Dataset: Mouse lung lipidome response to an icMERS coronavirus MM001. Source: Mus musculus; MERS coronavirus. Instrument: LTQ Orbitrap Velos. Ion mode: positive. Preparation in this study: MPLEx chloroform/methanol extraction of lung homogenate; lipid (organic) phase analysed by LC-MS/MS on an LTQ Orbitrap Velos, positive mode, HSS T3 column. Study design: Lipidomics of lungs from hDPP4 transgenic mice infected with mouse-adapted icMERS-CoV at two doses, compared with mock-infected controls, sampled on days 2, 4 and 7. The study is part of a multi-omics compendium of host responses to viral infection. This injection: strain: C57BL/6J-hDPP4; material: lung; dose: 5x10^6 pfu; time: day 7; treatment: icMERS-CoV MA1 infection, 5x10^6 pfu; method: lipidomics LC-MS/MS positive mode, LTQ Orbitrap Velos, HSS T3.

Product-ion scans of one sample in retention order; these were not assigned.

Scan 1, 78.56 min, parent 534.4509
518.5437 | 4; 517.5134 | 62; 516.5421 | 100; 506.5949 | 4; 504.5319 | 3; 499.5124 | 8; 498.5770 | 13; 492.5034 | 7; 491.5372 | 5; 490.5994 | 6; 489.7950 | 6; 481.5496 | 3; 476.4775 | 17; 475.4104 | 12; 474.5539 | 29; 473.9114 | 10; 472.6865 | 5; 468.8003 | 4; 460.5508 | 4; 458.3964 | 5; 449.4087 | 5; 447.4961 | 24; 446.6865 | 6; 415.9606 | 5; 387.3004 | 3; 366.2844 | 4; 363.2905 | 3; 346.0412 | 4; 343.4047 | 4; 340.8067 | 3; 311.3124 | 5; 296.3254 | 5; 294.8454 | 4; 280.2755 | 4; 278.2887 | 4; 256.1998 | 3

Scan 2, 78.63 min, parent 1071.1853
1061.9393 | 7; 1054.2944 | 100; 1053.1858 | 60; 1043.4100 | 3; 1039.0679 | 5; 1036.0776 | 5; 1034.9426 | 5; 1027.4597 | 3; 1026.3517 | 7; 1013.1583 | 10; 1012.0010 | 14; 1011.0745 | 10; 1009.0435 | 4; 991.6829 | 3; 984.1393 | 7; 982.8712 | 3; 973.6310 | 4; 959.1510 | 6; 957.9705 | 3; 951.9927 | 3; 929.3405 | 4; 915.8168 | 5; 898.8883 | 3; 887.1830 | 3; 882.7892 | 4; 858.0160 | 4; 842.7854 | 5; 815.7639 | 4; 748.7162 | 4; 726.5857 | 3; 686.7053 | 4; 667.5878 | 4; 585.7355 | 4; 564.5813 | 3; 445.4125 | 4; 323.1264 | 3

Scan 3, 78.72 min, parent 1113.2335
1096.2537 | 37; 1095.3566 | 100; 1078.2072 | 12; 1076.4108 | 16; 1070.4736 | 12; 1057.1672 | 7; 1054.7107 | 7; 1054.0792 | 46; 1053.1833 | 17; 1052.0930 | 11; 1051.3875 | 8; 1028.9823 | 8; 1025.4133 | 19; 1015.4866 | 14; 1008.4835 | 7; 1007.4972 | 16; 1000.7115 | 31; 999.5560 | 11; 970.8569 | 7; 914.5514 | 15; 878.7810 | 7; 870.9801 | 14; 857.1396 | 8; 856.1841 | 9; 852.8773 | 8; 811.5319 | 9; 796.1201 | 16; 773.7007 | 13; 766.8727 | 9; 739.1991 | 10; 685.8563 | 10; 621.8635 | 9; 599.5315 | 10; 592.6218 | 17; 519.3892 | 9; 502.7647 | 8

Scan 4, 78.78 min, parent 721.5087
595.3336 | 3; 579.8582 | 1; 416.2412 | 2; 389.8955 | 2; 357.9650 | 2; 352.2306 | 3; 351.2310 | 3; 332.2460 | 2; 265.3274 | 1; 247.8476 | 2; 238.1401 | 1; 205.8943 | 2; 193.0539 | 2; 185.0769 | 11; 184.0732 | 100; 175.1821 | 1; 163.8339 | 1; 146.9827 | 3; 109.1019 | 2; 106.9238 | 2; 97.1004 | 2

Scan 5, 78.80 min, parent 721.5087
705.6985 | 5; 704.7473 | 38; 703.7509 | 100; 702.9279 | 38; 687.8340 | 7; 685.6553 | 12; 679.8972 | 5; 678.5947 | 6; 676.8085 | 6; 675.8282 | 5; 663.6525 | 21; 662.7200 | 13; 661.6593 | 40; 660.8391 | 7; 658.4041 | 5; 647.5450 | 6; 636.6856 | 7; 623.6071 | 20; 606.7908 | 8; 605.7393 | 8; 604.9014 | 5; 597.6864 | 21; 595.4635 | 25; 591.6406 | 10; 580.8401 | 8; 571.4272 | 5; 547.0281 | 5; 533.5282 | 5; 493.5103 | 5; 483.5502 | 6; 465.4358 | 5; 454.8156 | 6; 387.4536 | 5; 351.4049 | 7; 185.1533 | 7; 184.0717 | 42

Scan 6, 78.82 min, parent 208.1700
208.1695 | 100; 190.1583 | 1; 166.1585 | 1; 166.1231 | 1; 166.0865 | 1

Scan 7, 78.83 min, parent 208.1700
180.1857 | 80; 172.1730 | 39; 167.1307 | 37; 164.1611 | 9; 163.1923 | 67; 150.1199 | 40; 149.0056 | 40; 135.9531 | 15; 125.1293 | 42; 124.1647 | 27; 116.1584 | 100

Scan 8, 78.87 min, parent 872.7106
856.6711 | 2; 855.9043 | 100; 854.9232 | 11; 854.1538 | 4; 843.9054 | 1; 837.8577 | 10; 814.8755 | 3; 813.7070 | 1; 812.8582 | 4; 811.9935 | 1; 810.9210 | 1; 799.0433 | 1; 687.7783 | 9; 616.8621 | 2; 615.4556 | 1; 608.6929 | 1; 601.6674 | 7; 599.6353 | 45; 598.8947 | 2; 590.3322 | 1; 577.6206 | 10; 576.4147 | 2; 575.6208 | 53; 573.6198 | 11; 551.7148 | 4; 549.7197 | 1; 504.5703 | 2; 313.3576 | 2; 185.0267 | 1; 184.0472 | 52

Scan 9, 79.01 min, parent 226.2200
209.1046 | 18; 208.1270 | 68; 199.0656 | 1; 191.1695 | 1; 184.9912 | 16; 184.1033 | 14; 182.8156 | 1; 181.1233 | 13; 180.1350 | 12; 170.1267 | 2; 169.2206 | 9; 168.2088 | 14; 167.1837 | 16; 166.1330 | 100; 164.0524 | 2; 163.0091 | 2; 155.1088 | 3; 154.0658 | 1; 153.1327 | 8; 152.1779 | 3; 148.1601 | 2; 144.0547 | 1; 141.1815 | 3; 140.1290 | 4; 138.1209 | 6; 125.1130 | 2; 123.1466 | 1

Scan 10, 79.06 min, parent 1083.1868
1074.4690 | 9; 1066.2084 | 91; 1065.1410 | 100; 1053.0039 | 14; 1048.2598 | 24; 1047.2946 | 6; 1046.6809 | 6; 1040.1755 | 9; 1039.0718 | 9; 1037.9822 | 17; 1025.2788 | 21; 1024.1794 | 37; 1023.1128 | 14; 1021.7673 | 9; 1011.9064 | 5; 1005.9750 | 7; 985.2333 | 14; 979.7039 | 8; 978.1631 | 6; 947.7123 | 6; 947.0420 | 5; 922.9695 | 7; 894.4653 | 5; 869.1228 | 5; 831.8535 | 9; 798.9539 | 10; 797.8209 | 9; 739.9464 | 5; 723.0590 | 5; 706.5289 | 5; 695.6295 | 6; 636.7749 | 4; 530.4662 | 6; 512.3676 | 5; 473.5049 | 6; 457.4970 | 8

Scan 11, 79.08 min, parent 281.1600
264.3292 | 11; 263.2296 | 48; 246.2155 | 2; 245.1719 | 9; 240.2230 | 2; 239.2594 | 6; 237.2199 | 3; 235.2755 | 8; 225.2513 | 3; 221.1636 | 9; 209.2386 | 2; 207.1118 | 100; 206.1404 | 42; 205.1537 | 27; 203.2592 | 2; 185.2184 | 1; 181.1502 | 2; 171.1425 | 1; 169.0342 | 3; 151.0121 | 9; 150.0569 | 9; 149.1609 | 4; 139.1737 | 2; 123.0333 | 2; 121.1259 | 2

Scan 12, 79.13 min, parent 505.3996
497.4888 | 12; 489.2868 | 6; 488.3185 | 23; 487.4495 | 100; 478.5640 | 4; 475.5107 | 3; 470.4395 | 4; 469.5267 | 5; 462.3125 | 4; 461.4667 | 5; 455.4850 | 8; 447.2769 | 20; 446.3521 | 4; 445.4886 | 18; 429.4376 | 4; 423.4174 | 5; 417.3437 | 17; 408.4093 | 6; 403.4030 | 5; 401.3679 | 4; 395.3083 | 5; 367.3979 | 4; 355.4206 | 4; 351.2780 | 4; 337.3468 | 4; 333.3902 | 7; 331.2291 | 3; 319.2723 | 6; 285.8136 | 4; 283.1801 | 7; 282.0839 | 4; 269.1822 | 7; 219.2713 | 5; 193.2310 | 4; 191.2016 | 4; 183.2288 | 4

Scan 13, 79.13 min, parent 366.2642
357.9404 | 8; 349.9412 | 13; 349.3296 | 81; 348.3341 | 100; 340.3294 | 4; 339.3225 | 7; 330.7768 | 15; 325.2102 | 4; 322.3203 | 12; 320.3058 | 5; 309.1699 | 32; 308.2879 | 25; 307.0515 | 24; 306.2539 | 34; 304.2481 | 3; 292.2914 | 4; 288.1862 | 5; 285.3458 | 4; 279.3330 | 8; 276.1878 | 5; 264.2877 | 9; 263.2401 | 4; 261.7421 | 5; 260.3105 | 4; 259.0659 | 5; 256.1753 | 3; 250.2295 | 3; 249.1913 | 5; 226.0873 | 4; 211.1885 | 3; 185.1469 | 6; 180.1648 | 7; 169.1400 | 5; 164.1322 | 5; 123.1293 | 5; 105.1259 | 4

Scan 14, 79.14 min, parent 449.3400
433.0383 | 5; 432.4307 | 41; 431.4506 | 86; 414.4163 | 6; 413.4857 | 12; 407.3604 | 6; 406.1990 | 6; 403.3191 | 5; 392.3301 | 11; 391.3362 | 18; 390.3000 | 6; 389.0724 | 9; 387.2729 | 4; 385.2826 | 7; 371.2870 | 5; 369.2287 | 8; 368.1993 | 8; 361.3448 | 4; 357.3820 | 9; 339.2719 | 8; 309.2622 | 29; 308.2058 | 13; 307.2795 | 7; 291.1014 | 93; 290.1901 | 100; 289.2210 | 32; 259.1802 | 6; 239.2215 | 4; 199.1865 | 5; 183.1366 | 5; 181.1476 | 5; 158.0896 | 5; 149.0741 | 7; 142.0807 | 55; 141.1388 | 73; 86.1182 | 9

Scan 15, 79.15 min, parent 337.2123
320.2445 | 13; 319.3336 | 100; 318.1876 | 3; 302.3299 | 4; 295.3114 | 29; 294.3067 | 2; 291.3295 | 12; 281.3275 | 4; 280.2751 | 9; 279.2032 | 25; 278.1224 | 3; 277.2171 | 57; 263.2626 | 7; 251.9845 | 4; 249.9473 | 3; 249.2045 | 9; 242.0892 | 3; 235.2198 | 4; 234.2646 | 5; 225.2392 | 2; 223.1763 | 3; 222.1745 | 4; 221.2260 | 5; 217.2190 | 4; 211.1872 | 4; 210.2619 | 2; 209.2061 | 3; 207.2328 | 4; 205.2057 | 5; 197.1309 | 2; 183.2339 | 4; 179.1534 | 9; 169.1427 | 5; 139.0900 | 2; 137.1431 | 5; 125.1207 | 3

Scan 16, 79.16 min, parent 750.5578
733.6577 | 25; 732.6936 | 58; 732.0791 | 11; 715.7400 | 7; 714.8170 | 5; 709.2286 | 3; 707.6831 | 15; 706.6969 | 3; 705.9033 | 3; 692.7095 | 6; 691.5203 | 3; 690.6907 | 12; 689.9478 | 7; 678.7842 | 4; 666.5239 | 4; 665.5438 | 5; 664.7744 | 5; 663.6473 | 8; 652.6311 | 14; 626.7584 | 21; 620.3605 | 3; 609.6898 | 15; 596.8775 | 7; 595.8544 | 9; 594.8370 | 4; 558.4288 | 3; 507.6057 | 4; 392.4761 | 3; 390.3587 | 100; 387.3517 | 27; 386.4058 | 9; 366.4241 | 5; 365.4299 | 8; 364.3291 | 65; 361.3885 | 23; 184.1357 | 3

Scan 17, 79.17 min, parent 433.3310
433.3307 | 4; 394.9808 | 2; 322.9114 | 2; 212.9485 | 2; 210.9499 | 19; 208.9532 | 13; 185.0098 | 1; 173.1994 | 2; 154.1199 | 3; 149.0234 | 23; 109.1022 | 3; 98.9844 | 100

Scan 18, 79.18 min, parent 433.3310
416.3185 | 24; 415.3438 | 47; 398.3102 | 3; 397.3693 | 6; 389.2547 | 4; 387.2829 | 2; 379.3905 | 3; 375.3591 | 12; 374.1779 | 5; 373.2309 | 13; 349.2823 | 5; 345.2854 | 4; 323.8501 | 3; 322.9590 | 43; 322.0972 | 6; 320.9722 | 61; 318.9641 | 11; 307.2097 | 21; 293.0927 | 25; 291.2700 | 3; 289.1591 | 77; 288.3164 | 10; 287.0852 | 2; 277.3087 | 2; 275.1402 | 100; 271.1219 | 2; 210.9735 | 13; 209.0524 | 7; 179.0595 | 2; 167.0251 | 3; 155.1273 | 5; 154.1698 | 9; 149.0247 | 17; 141.0838 | 65; 127.0641 | 56; 99.1323 | 13

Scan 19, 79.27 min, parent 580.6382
563.7092 | 94; 562.7281 | 100; 521.4216 | 12; 520.3743 | 10; 302.1700 | 9

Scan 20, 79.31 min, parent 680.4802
671.3443 | 3; 663.6653 | 64; 662.6938 | 100; 662.0327 | 13; 645.6338 | 9; 644.7749 | 4; 638.8121 | 3; 624.5430 | 27; 623.6125 | 5; 622.6113 | 10; 621.5948 | 7; 620.6179 | 17; 619.7880 | 3; 618.5461 | 4; 616.8604 | 4; 608.5828 | 4; 607.6710 | 4; 606.6776 | 4; 595.4788 | 8; 592.4399 | 3; 575.5186 | 4; 568.6283 | 4; 562.7718 | 3; 562.1056 | 3; 561.0658 | 3; 533.4338 | 3; 507.5614 | 4; 506.5528 | 4; 498.5507 | 3; 481.2907 | 2; 477.3832 | 3; 409.4392 | 3; 407.3226 | 3; 385.4305 | 3; 324.3655 | 4; 311.3820 | 4

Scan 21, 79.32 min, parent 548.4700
530.5345 | 73; 407.9742 | 18; 403.4408 | 18; 367.0329 | 20; 308.2992 | 21; 306.1447 | 20; 305.1384 | 36; 264.2690 | 100; 161.0080 | 17; 153.8934 | 24; 133.0854 | 19; 116.9131 | 17; 102.1276 | 22

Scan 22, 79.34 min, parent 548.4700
539.9671 | 5; 539.1151 | 3; 532.5748 | 6; 531.4293 | 62; 530.5231 | 100; 514.4166 | 3; 513.4274 | 7; 512.5603 | 4; 505.4607 | 3; 503.4577 | 4; 502.5309 | 10; 495.4874 | 3; 491.3029 | 6; 490.3974 | 16; 489.4144 | 12; 488.5015 | 10; 475.5154 | 9; 474.4855 | 3; 463.3893 | 3; 462.4411 | 3; 461.4866 | 8; 454.7451 | 3; 448.4446 | 3; 436.2799 | 4; 435.2665 | 3; 418.3473 | 5; 417.2847 | 3; 367.4430 | 3; 361.2447 | 3; 341.3682 | 4; 312.3691 | 3; 310.3384 | 2; 306.2440 | 7; 305.2681 | 8; 264.3058 | 8; 239.1775 | 2

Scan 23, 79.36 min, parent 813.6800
796.9001 | 2; 795.8273 | 30; 755.6189 | 2; 754.7266 | 4; 753.6212 | 3; 728.6572 | 2; 725.5261 | 2; 628.7543 | 2; 184.8597 | 3; 184.0110 | 100

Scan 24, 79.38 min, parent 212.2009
197.2163 | 1; 195.1523 | 28; 194.2080 | 47; 184.2110 | 4; 179.1592 | 4; 178.2047 | 3; 168.1735 | 2; 167.1069 | 3; 166.1596 | 4; 154.1639 | 8; 153.1805 | 18; 152.1969 | 100; 137.1813 | 3; 136.1803 | 3; 135.0777 | 2; 122.1169 | 2; 115.1261 | 2; 113.1394 | 2; 71.0908 | 1

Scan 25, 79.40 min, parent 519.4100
503.4181 | 4; 502.4806 | 27; 501.5662 | 100; 500.8803 | 6; 489.4758 | 5; 485.4895 | 3; 484.4626 | 9; 483.4640 | 14; 475.4337 | 3; 473.3865 | 8; 461.4008 | 29; 460.3264 | 8; 459.3786 | 23; 458.7627 | 6; 445.3773 | 11; 442.9959 | 6; 435.3009 | 3; 425.2656 | 6; 420.4305 | 4; 407.3668 | 6; 405.2879 | 7; 401.4165 | 4; 389.4028 | 4; 387.3357 | 8; 383.1918 | 3; 379.3539 | 3; 371.2342 | 3; 365.4252 | 4; 349.3965 | 4; 331.4124 | 5; 327.2094 | 3; 311.2822 | 5; 263.3177 | 4; 255.2537 | 4; 239.1692 | 4; 181.1267 | 4

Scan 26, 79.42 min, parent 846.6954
837.9507 | 1; 829.9696 | 9; 829.0183 | 22; 828.1252 | 5; 825.6146 | 1; 814.8091 | 1; 811.7192 | 4; 810.7437 | 1; 803.7341 | 2; 800.9066 | 2; 788.7798 | 3; 787.7076 | 7; 786.5967 | 8; 761.7190 | 2; 748.9131 | 2; 742.9215 | 1; 740.9819 | 1; 705.8564 | 4; 683.9830 | 1; 663.6560 | 2; 661.8837 | 10; 661.2773 | 1; 608.4773 | 3; 603.6679 | 3; 601.7719 | 4; 590.5431 | 3; 577.5784 | 2; 575.7033 | 19; 573.5790 | 5; 561.5441 | 1; 549.7336 | 6; 547.5552 | 5; 490.5116 | 1; 478.3970 | 2; 184.8661 | 3; 184.0491 | 100

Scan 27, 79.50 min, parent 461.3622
452.9908 | 1; 444.3523 | 7; 443.5100 | 27; 442.5086 | 2; 427.4032 | 1; 426.3132 | 3; 425.5084 | 2; 420.5016 | 2; 419.4543 | 1; 418.4152 | 1; 417.4283 | 3; 416.4824 | 1; 405.4630 | 4; 404.3368 | 4; 403.2902 | 17; 402.3748 | 2; 401.3625 | 11; 399.4449 | 2; 387.2806 | 5; 373.3438 | 2; 347.4209 | 2; 329.3642 | 2; 322.2205 | 1; 321.3684 | 24; 307.3083 | 30; 303.2077 | 78; 289.1702 | 100; 255.2831 | 4; 253.2816 | 2; 197.1311 | 1; 195.2326 | 1; 167.1306 | 3; 155.1613 | 45; 149.1292 | 8; 141.1084 | 62; 99.1056 | 30

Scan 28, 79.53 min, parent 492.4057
484.2819 | 13; 477.1273 | 5; 476.1640 | 6; 475.3660 | 88; 474.4262 | 100; 463.2326 | 4; 457.3580 | 7; 456.7169 | 8; 451.3341 | 5; 450.5306 | 4; 449.4979 | 4; 448.5347 | 4; 447.4139 | 100; 446.2518 | 7; 435.2339 | 18; 434.3499 | 39; 433.3193 | 27; 432.3478 | 43; 431.3408 | 5; 419.3864 | 5; 418.2978 | 5; 415.3227 | 4; 414.5005 | 4; 406.2053 | 4; 405.3070 | 7; 404.4118 | 8; 403.3522 | 4; 390.2980 | 4; 349.2440 | 4; 325.2854 | 5; 320.3043 | 4; 271.2552 | 4; 193.1625 | 4; 191.1099 | 3; 154.9911 | 4; 123.0490 | 4

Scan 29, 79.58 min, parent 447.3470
431.3036 | 1; 429.4085 | 2; 307.1774 | 29; 289.0967 | 100; 149.1098 | 5; 141.9719 | 1; 141.1150 | 64; 99.0941 | 15; 85.1002 | 18

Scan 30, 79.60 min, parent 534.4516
526.3408 | 7; 517.5529 | 59; 516.5509 | 100; 505.8547 | 3; 503.5161 | 4; 500.5742 | 5; 499.7496 | 4; 499.0215 | 18; 492.3663 | 7; 491.5107 | 9; 489.5012 | 5; 488.6910 | 12; 477.2368 | 9; 476.4629 | 30; 475.3550 | 26; 474.1875 | 28; 471.4011 | 3; 464.4151 | 4; 461.3140 | 4; 460.3561 | 3; 457.3922 | 4; 447.3947 | 15; 423.4656 | 3; 416.2997 | 5; 406.3795 | 4; 403.3446 | 5; 399.9248 | 4; 393.9040 | 5; 381.3137 | 3; 343.3068 | 5; 277.0240 | 4; 255.2191 | 3; 181.1493 | 3; 169.0622 | 3; 125.1543 | 3

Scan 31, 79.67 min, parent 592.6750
592.9605 | 1; 592.9191 | 1; 592.8732 | 1; 592.8328 | 1; 592.6749 | 100; 592.4905 | 1; 592.4371 | 1; 592.3948 | 1; 592.3533 | 1; 592.3065 | 1; 591.6633 | 14

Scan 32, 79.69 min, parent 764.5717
640.5948 | 4; 623.5029 | 23; 497.4605 | 2; 281.8760 | 2; 279.8473 | 2; 275.0761 | 2; 194.9346 | 2; 188.0864 | 2; 186.0773 | 12; 185.0767 | 23; 184.0731 | 100; 181.9837 | 2; 164.0073 | 3; 158.0190 | 2; 146.9810 | 2; 119.0854 | 2; 102.1277 | 29; 97.1013 | 2; 95.0856 | 4; 94.0293 | 2

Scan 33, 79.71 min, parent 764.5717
755.2175 | 2; 747.8285 | 16; 746.7955 | 25; 745.8572 | 4; 730.7390 | 2; 729.7477 | 4; 728.7744 | 2; 721.5612 | 4; 720.6670 | 2; 718.6890 | 2; 706.6655 | 7; 705.4413 | 3; 704.5198 | 8; 698.7595 | 2; 668.5887 | 2; 663.6746 | 4; 641.5813 | 3; 640.8550 | 6; 634.3688 | 3; 632.3433 | 2; 630.6526 | 2; 623.6442 | 100; 618.9945 | 3; 614.0568 | 2; 603.6746 | 2; 521.6927 | 3; 508.2485 | 3; 493.5043 | 6; 491.5143 | 3; 477.3928 | 2; 465.5075 | 2; 434.3545 | 2; 404.3723 | 2; 403.3656 | 2; 185.0168 | 2; 184.0812 | 8

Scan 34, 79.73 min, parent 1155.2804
1139.3204 | 9; 1138.4426 | 23; 1137.2446 | 100; 1132.0831 | 11; 1123.7972 | 21; 1121.0807 | 10; 1119.4435 | 13; 1112.1595 | 9; 1097.2206 | 11; 1096.1722 | 11; 1095.2153 | 24; 1067.4750 | 22; 1066.6161 | 8; 1062.1241 | 13; 1057.1119 | 15; 1054.0613 | 19; 1042.5056 | 16; 1034.6099 | 18; 1026.1547 | 9; 1025.2943 | 8; 1020.0189 | 13; 1011.9147 | 11; 984.6157 | 13; 965.0884 | 8; 952.9404 | 13; 950.4062 | 12; 901.8184 | 8; 893.2362 | 15; 889.6461 | 10; 873.6552 | 13; 871.1458 | 13; 816.9028 | 10; 761.0674 | 14; 633.8160 | 11; 552.5071 | 10; 482.7912 | 10

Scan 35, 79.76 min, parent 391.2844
373.3542 | 2; 331.2089 | 2; 279.2462 | 91; 277.7207 | 2; 261.1106 | 22; 167.0874 | 16; 149.0674 | 100; 113.1372 | 42

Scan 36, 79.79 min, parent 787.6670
770.8390 | 7; 769.9141 | 37; 769.0076 | 9; 752.8510 | 2; 751.8879 | 2; 745.7024 | 3; 744.6754 | 2; 743.8513 | 2; 730.8673 | 1; 729.8285 | 3; 728.8871 | 4; 727.7594 | 9; 727.0212 | 1; 725.9692 | 2; 713.7255 | 3; 702.6919 | 2; 700.8812 | 2; 699.4926 | 1; 673.7432 | 1; 669.6997 | 1; 647.6537 | 3; 646.6791 | 2; 599.8355 | 2; 559.6140 | 1; 555.5419 | 1; 545.5535 | 1; 531.6626 | 2; 505.4984 | 1; 503.4755 | 1; 479.4317 | 1; 185.1298 | 7; 184.0865 | 100

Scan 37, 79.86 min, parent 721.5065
661.4504 | 2; 623.5007 | 2; 601.5201 | 1; 595.3343 | 1; 533.3850 | 1; 491.2633 | 1; 469.1993 | 2; 420.1080 | 1; 366.0044 | 1; 352.2348 | 2; 351.2305 | 2; 343.0585 | 2; 341.3983 | 3; 337.9276 | 1; 211.0943 | 2; 205.0661 | 1; 185.0771 | 9; 184.0733 | 100; 181.0837 | 1; 146.9819 | 3; 124.9998 | 2; 123.1167 | 1; 109.1016 | 2; 106.9224 | 1; 97.1003 | 1; 95.0856 | 1

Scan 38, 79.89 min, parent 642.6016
642.5956 | 100; 525.5822 | 19; 454.8955 | 5; 454.3241 | 5; 446.0226 | 6; 426.7174 | 5; 397.6639 | 5; 396.1820 | 5; 369.2914 | 6; 283.2654 | 7; 255.2318 | 14; 255.0512 | 6; 254.7188 | 5; 216.9240 | 5; 136.0145 | 4; 107.0849 | 5; 95.0862 | 6

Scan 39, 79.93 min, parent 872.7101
856.7402 | 3; 855.8834 | 100; 854.9020 | 15; 854.1147 | 2; 844.7968 | 1; 837.9185 | 7; 836.7389 | 1; 826.6675 | 2; 814.6971 | 3; 813.6490 | 4; 812.7184 | 6; 798.6505 | 1; 784.4734 | 1; 687.7308 | 8; 608.8091 | 1; 601.7341 | 4; 599.6143 | 43; 577.6355 | 10; 576.5737 | 2; 575.5897 | 45; 574.9767 | 2; 573.5518 | 10; 551.6298 | 3; 313.2621 | 2; 184.8667 | 1; 184.0111 | 46

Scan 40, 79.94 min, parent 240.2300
223.2575 | 39; 222.1376 | 76; 212.1671 | 7; 208.2281 | 3; 205.1690 | 3; 204.1697 | 2; 199.1681 | 2; 196.2138 | 7; 183.0895 | 20; 182.0695 | 62; 181.1687 | 69; 180.1710 | 100; 179.1318 | 4; 178.1776 | 3; 166.0855 | 3; 165.1676 | 2; 162.2099 | 2; 140.1441 | 6; 139.0426 | 3; 136.1641 | 4; 135.0670 | 2; 133.1691 | 1; 128.1195 | 2; 124.1325 | 4; 123.1296 | 11; 100.1260 | 37
